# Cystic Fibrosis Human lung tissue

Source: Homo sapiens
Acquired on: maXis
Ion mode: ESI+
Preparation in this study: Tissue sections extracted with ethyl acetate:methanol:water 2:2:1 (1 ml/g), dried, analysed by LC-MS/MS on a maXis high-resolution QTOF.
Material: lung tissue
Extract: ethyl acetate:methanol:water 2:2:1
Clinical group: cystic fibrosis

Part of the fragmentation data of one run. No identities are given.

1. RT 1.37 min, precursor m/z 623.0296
strong (>30%): 455.987 475.991 558.010 540.005 477.984 289.935 393.963 267.939 331.953 269.941 309.947 329.961 371.967 413.982

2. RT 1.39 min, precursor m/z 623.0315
strong (>30%): 540.012 623.030 455.991 477.987 558.018 457.993 541.010 476.002
medium (5-30%): 371.968 269.945

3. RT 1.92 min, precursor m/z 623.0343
strong (>30%): 540.006 623.031 477.989 331.947 558.020 455.989 415.974 291.935 351.960 309.942 457.976
medium (5-30%): 311.948 475.998 559.018

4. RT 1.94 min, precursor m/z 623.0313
strong (>30%): 540.006 623.033 477.988 455.988 475.997 415.964 269.945 558.017 353.967 478.980 413.974

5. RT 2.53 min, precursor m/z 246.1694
strong (>30%): 246.168
medium (5-30%): 187.096 209.642

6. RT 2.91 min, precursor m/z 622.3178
strong (>30%): 540.010 622.310 203.103 619.309
medium (5-30%): 393.965 620.297

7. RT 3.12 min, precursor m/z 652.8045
strong (>30%): 652.804 129.102
medium (5-30%): 226.119 258.143 276.157 544.207 147.111 244.132 344.126 213.085 389.238 198.124
weak (<5%): 227.117 215.137

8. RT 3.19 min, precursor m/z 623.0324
strong (>30%): 540.008 477.990 475.991 393.974 623.031 455.987 558.016
medium (5-30%): 413.976 415.967 331.954 351.960 352.947 457.984 291.940

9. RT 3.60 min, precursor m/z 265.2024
strong (>30%): 265.201 244.177
medium (5-30%): 198.154 112.108 206.167 214.167 235.172 256.195 245.184 207.160
weak (<5%): 135.117 110.093

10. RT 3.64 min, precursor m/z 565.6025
strong (>30%): 565.602
medium (5-30%): 129.102 244.128 213.084 240.134
weak (<5%): 262.138 226.117 147.113 409.209 344.124 201.083 185.092 197.128 130.106

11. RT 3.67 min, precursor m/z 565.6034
strong (>30%): 565.603
medium (5-30%): 129.101 213.084 262.142 240.133 409.205 147.111 405.216 226.117 559.599 209.092 415.165 502.234
weak (<5%): 215.141

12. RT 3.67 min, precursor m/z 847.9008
strong (>30%): 847.899
medium (5-30%): 129.102 409.202 226.116 244.127 147.113 845.906 355.163 787.328

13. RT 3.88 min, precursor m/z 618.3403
strong (>30%): 129.101 540.007 240.131 147.110 393.974 231.108 618.341 187.109
medium (5-30%): 415.963 477.987 173.126 155.089 558.033 159.089

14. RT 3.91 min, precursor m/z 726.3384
strong (>30%): 726.335 129.102
medium (5-30%): 240.134 294.182 244.130 226.117 544.207 423.217 337.146 130.103 203.084 657.282 640.297 658.283

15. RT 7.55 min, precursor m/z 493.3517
strong (>30%): 184.072
medium (5-30%): 104.105 476.326 313.275 478.321 484.835 125.001 166.058

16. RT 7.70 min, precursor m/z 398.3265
strong (>30%): 398.326 379.307
medium (5-30%): 380.308 239.150 273.236 339.256 381.316 177.115 229.214 141.166 340.256
weak (<5%): 133.086 144.097 240.158

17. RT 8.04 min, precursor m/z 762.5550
strong (>30%): 762.554 184.074
medium (5-30%): 133.086 758.565 760.586 759.574 185.078 476.852 177.109 745.516 746.538

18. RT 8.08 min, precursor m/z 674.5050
strong (>30%): 674.505
medium (5-30%): 657.478 658.484 133.081
weak (<5%): 134.086 177.111 287.258 503.307

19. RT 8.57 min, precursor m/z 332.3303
strong (>30%): 332.330
medium (5-30%): 240.266 91.054
weak (<5%): 241.269 119.085

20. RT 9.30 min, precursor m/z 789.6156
strong (>30%): 184.073 785.587
medium (5-30%): 786.596 185.074 186.074 146.978 603.530 781.554 787.600 789.618 604.533
weak (<5%): 605.543

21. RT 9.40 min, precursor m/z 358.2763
strong (>30%): 338.339
medium (5-30%): 321.313 339.343 322.316 358.274 303.304 167.137

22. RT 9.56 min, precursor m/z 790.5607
strong (>30%): 184.072
medium (5-30%): 788.609 790.570 788.545 786.585 603.533 185.076 787.603 729.467 604.532 146.983
weak (<5%): 605.540 788.500

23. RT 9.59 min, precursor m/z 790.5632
strong (>30%): 184.072
medium (5-30%): 790.568 786.585 788.613 603.524 185.075 604.532 605.547 146.982 186.080 787.593
weak (<5%): 731.494

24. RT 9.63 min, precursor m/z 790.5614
strong (>30%): 184.072
medium (5-30%): 790.572 788.612 185.078 146.979 786.594 603.533 605.547 787.575 649.513 787.664 186.078
weak (<5%): 604.528

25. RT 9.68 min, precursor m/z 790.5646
strong (>30%): 184.073
medium (5-30%): 788.613 790.570 146.983 786.583 185.074 603.536 788.539 605.545 604.532
weak (<5%): 186.077 339.291

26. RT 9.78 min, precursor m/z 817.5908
strong (>30%): 184.072 817.592
medium (5-30%): 814.682 146.981 185.074 757.502 814.571 815.677 814.622 815.576 633.519 635.503 813.683 634.530

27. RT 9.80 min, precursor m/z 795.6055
strong (>30%): 184.073
medium (5-30%): 795.609 792.582 791.571 185.075 146.979
weak (<5%): 793.592 125.000 780.548

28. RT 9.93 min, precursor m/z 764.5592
strong (>30%): 184.073
medium (5-30%): 125.000 760.573
weak (<5%): 185.075 627.526 762.581 186.076 146.977

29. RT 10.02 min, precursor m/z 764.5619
strong (>30%): 184.073
medium (5-30%): 125.001 760.573 762.602 185.076
weak (<5%): 146.984 764.562 578.516 341.302 91.052 482.364 627.537 577.518 742.536

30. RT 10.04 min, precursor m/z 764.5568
strong (>30%): 184.073
weak (<5%): 627.529 764.552 577.513 760.568 761.561 164.009 762.590 125.001 146.981 762.496

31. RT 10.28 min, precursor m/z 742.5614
strong (>30%): 184.073 742.567
medium (5-30%): 146.981 603.532 185.074 537.483 604.539
weak (<5%): 538.489 124.997 740.508 186.082 239.234 503.331 111.117

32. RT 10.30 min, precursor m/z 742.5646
strong (>30%): 184.073 742.566
medium (5-30%): 603.529 146.981 124.999 185.075
weak (<5%): 560.461 538.483 739.555 537.481 559.472

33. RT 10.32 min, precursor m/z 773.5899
strong (>30%): 184.073
medium (5-30%): 769.594 185.075 773.587 770.587
weak (<5%): 124.999 146.981 164.010 771.532 186.078 771.582

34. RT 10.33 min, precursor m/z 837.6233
strong (>30%): 184.074
medium (5-30%): 834.594 835.617 146.982 837.632 185.076 653.614 652.601 833.575 653.542 124.997 654.558 776.583 768.544

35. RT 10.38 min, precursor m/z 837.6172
strong (>30%): 184.073 834.599
medium (5-30%): 835.597 835.661 652.597 837.618 833.585 124.999 146.982 185.075 650.583
weak (<5%): 650.526 776.594 186.082

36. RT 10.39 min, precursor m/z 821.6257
strong (>30%): 184.073 817.597
medium (5-30%): 818.593 821.633 146.982 819.594 185.079 758.519 759.539 757.515
weak (<5%): 816.589 634.521 612.538 806.565

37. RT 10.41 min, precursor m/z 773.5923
strong (>30%): 184.073
medium (5-30%): 769.590 770.594 185.075 773.594
weak (<5%): 125.000 186.074 771.599 146.982

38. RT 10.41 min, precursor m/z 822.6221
strong (>30%): 184.073
medium (5-30%): 820.618 819.588 822.618 185.076 818.586 146.983
weak (<5%): 125.000

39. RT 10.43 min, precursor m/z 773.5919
strong (>30%): 184.073
medium (5-30%): 769.592 770.593 185.076 773.592 771.595
weak (<5%): 186.076 125.001 104.106 146.980

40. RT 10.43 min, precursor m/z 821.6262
strong (>30%): 184.073 818.594
medium (5-30%): 817.588 819.582 821.621 185.076 636.508 146.983 634.532 760.519 759.500 757.511 635.507 816.578

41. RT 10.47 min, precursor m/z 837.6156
strong (>30%): 184.073
medium (5-30%): 834.596 835.650 837.615 185.075 146.980 833.586 652.600 776.578
weak (<5%): 654.551 653.595 125.000 709.471 650.510

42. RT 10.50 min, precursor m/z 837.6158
strong (>30%): 184.072
medium (5-30%): 837.612 834.596 146.981 835.603 833.581 185.077 125.001 653.544 652.597
weak (<5%): 768.560 586.468

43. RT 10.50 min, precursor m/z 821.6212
strong (>30%): 184.072
medium (5-30%): 818.590 817.589 146.980 821.620 819.586
weak (<5%): 816.566 806.570 185.073 634.531 125.000 186.081

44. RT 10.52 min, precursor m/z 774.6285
strong (>30%): 184.073
medium (5-30%): 772.584 185.076 774.633 770.582 770.595
weak (<5%): 146.981 771.608 389.299 637.561 124.998

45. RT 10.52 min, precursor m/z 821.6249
strong (>30%): 184.073
medium (5-30%): 818.599 817.593 146.981 821.619 810.606 819.550 185.074 636.492
weak (<5%): 649.511 819.617

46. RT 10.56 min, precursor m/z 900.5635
strong (>30%): 146.982 184.075 649.516
medium (5-30%): 627.535 705.490 585.482 773.516 832.578 652.600 352.912 216.939 650.523 563.508 423.346

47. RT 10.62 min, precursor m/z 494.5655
strong (>30%): 494.563
weak (<5%): 270.314

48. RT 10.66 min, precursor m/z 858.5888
strong (>30%): 184.073 146.982
medium (5-30%): 675.534 673.525 185.075 858.583 653.551 676.537 207.998 731.493 674.524 585.524 654.551 732.499

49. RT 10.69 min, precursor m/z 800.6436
strong (>30%): 184.072
medium (5-30%): 146.980 797.595 185.073 796.599 798.592 186.073 743.488 764.562 124.998 795.609 791.567

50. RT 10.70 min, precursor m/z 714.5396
strong (>30%): 184.073
medium (5-30%): 714.531 577.522 185.077 146.981
weak (<5%): 655.460

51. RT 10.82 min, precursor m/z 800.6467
strong (>30%): 184.072
medium (5-30%): 796.594 146.980 797.605 185.077 798.592 794.578 790.587 785.602 795.568
weak (<5%): 742.565

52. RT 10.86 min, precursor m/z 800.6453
strong (>30%): 184.073
medium (5-30%): 796.612 797.604 800.651 798.610 185.077 186.074 146.980 790.561 794.587 124.999
weak (<5%): 768.565

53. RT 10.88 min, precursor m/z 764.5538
strong (>30%): 184.073
medium (5-30%): 764.556 146.980 185.073 762.603
weak (<5%): 125.001 760.576 279.268 761.579 166.063 120.965 164.008 627.538 707.509

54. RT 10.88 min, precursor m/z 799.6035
strong (>30%): 184.072
medium (5-30%): 185.077 795.605 796.612 146.980 797.605 799.605
weak (<5%): 98.984 124.999 794.557 766.560 792.565 186.077

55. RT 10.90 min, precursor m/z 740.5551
strong (>30%): 184.073
medium (5-30%): 740.549 603.533 146.979 604.524 125.002 185.076
weak (<5%): 738.542 480.338

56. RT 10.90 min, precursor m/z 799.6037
strong (>30%): 184.073
medium (5-30%): 796.612 795.610 185.075 797.602 799.598 146.980 124.998
weak (<5%): 797.522 794.546

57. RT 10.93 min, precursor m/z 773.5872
strong (>30%): 184.073
medium (5-30%): 773.590 185.075 770.597 769.594
weak (<5%): 771.593 125.001

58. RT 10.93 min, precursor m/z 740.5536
strong (>30%): 184.073
medium (5-30%): 603.534 740.558 146.981
weak (<5%): 124.997 604.545 185.075

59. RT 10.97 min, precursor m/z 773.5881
strong (>30%): 184.073
medium (5-30%): 770.606 771.607 773.589 185.076 769.588
weak (<5%): 124.999 146.981

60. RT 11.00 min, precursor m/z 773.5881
strong (>30%): 184.073
medium (5-30%): 770.601 771.604 773.591 185.077 769.588
weak (<5%): 124.999 186.078

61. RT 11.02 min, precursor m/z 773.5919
strong (>30%): 184.074
medium (5-30%): 770.608 771.609 185.077 773.595 769.596
weak (<5%): 125.000

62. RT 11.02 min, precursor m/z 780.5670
strong (>30%): 184.073
medium (5-30%): 780.560 125.001 146.983
weak (<5%): 185.073 778.585 767.552 389.307 597.481 766.566 576.499

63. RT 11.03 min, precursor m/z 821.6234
strong (>30%): 184.074
medium (5-30%): 818.595 821.624 146.983 185.075
weak (<5%): 806.558 754.599 124.999 817.589 753.577 570.525 679.572

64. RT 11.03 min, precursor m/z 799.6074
strong (>30%): 184.073
medium (5-30%): 795.602 185.077 796.607 796.530 797.606 186.081 799.617
weak (<5%): 797.531 146.982 767.569 649.522 757.543 764.577

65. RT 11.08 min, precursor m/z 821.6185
strong (>30%): 184.073
medium (5-30%): 817.590 821.622 818.588 146.981 185.076 810.598 819.601
weak (<5%): 649.516 756.525 124.998 637.495 186.078 811.594

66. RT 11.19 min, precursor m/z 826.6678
strong (>30%): 184.073
medium (5-30%): 756.553 146.981 824.654 826.664 650.517 573.493 824.539 811.597 810.607 812.619 822.620
weak (<5%): 551.502 772.585

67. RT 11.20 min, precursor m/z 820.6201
strong (>30%): 184.073
medium (5-30%): 820.619 810.599 146.982 818.604 185.074 649.517 125.001 811.595 816.583 817.578
weak (<5%): 650.522 812.621 186.078

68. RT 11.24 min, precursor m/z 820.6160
strong (>30%): 184.072
medium (5-30%): 810.597 820.616 146.980 811.609 818.599 649.523
weak (<5%): 812.599 124.999 817.586 627.530 186.078 185.074 650.524

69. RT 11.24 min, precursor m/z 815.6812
strong (>30%): 184.073
medium (5-30%): 811.601 812.606 185.076 813.609 186.077
weak (<5%): 813.678 124.999

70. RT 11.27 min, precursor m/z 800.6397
strong (>30%): 184.073
medium (5-30%): 798.605 185.076 124.999 800.636 146.980 797.619 783.565 782.565
weak (<5%): 796.610 797.532 761.586 796.498 186.077

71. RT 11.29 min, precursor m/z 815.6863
strong (>30%): 184.073
medium (5-30%): 811.601 812.605 185.075 813.604 813.684
weak (<5%): 186.077 124.998 815.686

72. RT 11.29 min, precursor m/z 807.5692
strong (>30%): 184.074
weak (<5%): 185.075

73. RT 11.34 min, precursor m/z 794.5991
strong (>30%): 184.073 794.604
medium (5-30%): 146.979 792.590 756.544
weak (<5%): 185.075 761.579 760.580 734.557 782.562 610.528 125.000 104.106 757.541

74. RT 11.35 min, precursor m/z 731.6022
strong (>30%): 184.074
weak (<5%): 125.000 185.075

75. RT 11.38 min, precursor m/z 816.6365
strong (>30%): 184.073
medium (5-30%): 812.604 813.672 185.077 813.613 814.686 186.075 125.000
weak (<5%): 629.545 816.645 146.980 760.590

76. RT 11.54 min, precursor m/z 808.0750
strong (>30%): 184.074
weak (<5%): 185.075

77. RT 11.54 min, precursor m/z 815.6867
strong (>30%): 184.073
medium (5-30%): 811.603 812.604 185.076 813.679 813.608
weak (<5%): 124.999 186.077 815.690 629.546

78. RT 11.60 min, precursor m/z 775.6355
strong (>30%): 184.072
medium (5-30%): 760.587 772.592 775.644 146.981 761.587 185.075 637.543 124.998 387.286 756.554 599.504
weak (<5%): 773.595 392.291

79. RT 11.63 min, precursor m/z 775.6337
strong (>30%): 184.072
medium (5-30%): 185.078 760.582 761.578 771.601 773.603 146.982 772.592 387.288 164.010 775.636 392.288 723.492
weak (<5%): 599.508

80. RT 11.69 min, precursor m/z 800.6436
strong (>30%): 184.072
medium (5-30%): 146.981 782.565 185.072 760.579 800.654 798.593 783.557 761.579 797.526 577.516 796.609 797.626 599.496

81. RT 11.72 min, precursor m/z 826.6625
strong (>30%): 184.072 146.981
medium (5-30%): 756.550 824.658 573.487 824.534 826.661 551.505 757.555 549.486 697.498 124.996 822.550 550.497

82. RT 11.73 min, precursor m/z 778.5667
strong (>30%): 184.072 146.981 599.500
medium (5-30%): 577.515 778.571 723.498 467.251 387.286 185.073 776.552 775.630 591.532 441.229 760.582

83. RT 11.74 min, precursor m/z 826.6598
strong (>30%): 184.072
medium (5-30%): 756.547 146.981 826.661 824.535 550.493 757.547 549.487 551.501 824.643 697.480 124.998 573.475 649.510

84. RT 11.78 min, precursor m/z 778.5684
strong (>30%): 184.071 146.980 577.516
medium (5-30%): 599.494 778.567 265.251 776.655 774.628 387.292 392.289 441.238 776.606 109.097 104.105

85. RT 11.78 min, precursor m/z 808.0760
strong (>30%): 184.073
weak (<5%): 185.075

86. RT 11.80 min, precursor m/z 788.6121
strong (>30%): 184.072
medium (5-30%): 786.594 788.612 146.978 784.572 185.075
weak (<5%): 785.583 124.998 734.569 761.584 782.555 600.501 597.490

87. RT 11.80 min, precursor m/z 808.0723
strong (>30%): 184.073
weak (<5%): 185.075

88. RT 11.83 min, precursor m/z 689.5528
strong (>30%): 184.071
medium (5-30%): 689.551 185.073

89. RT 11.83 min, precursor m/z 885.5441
strong (>30%): 184.073 851.569 850.557 577.528 146.980 283.014
medium (5-30%): 626.512 881.488 882.525

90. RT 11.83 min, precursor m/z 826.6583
strong (>30%): 184.072
medium (5-30%): 146.980 826.660 824.639 756.544 824.535 757.544 549.478 125.000 573.477 551.492 185.072 574.480 758.525

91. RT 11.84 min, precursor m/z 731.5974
strong (>30%): 184.072
weak (<5%): 185.074 124.998
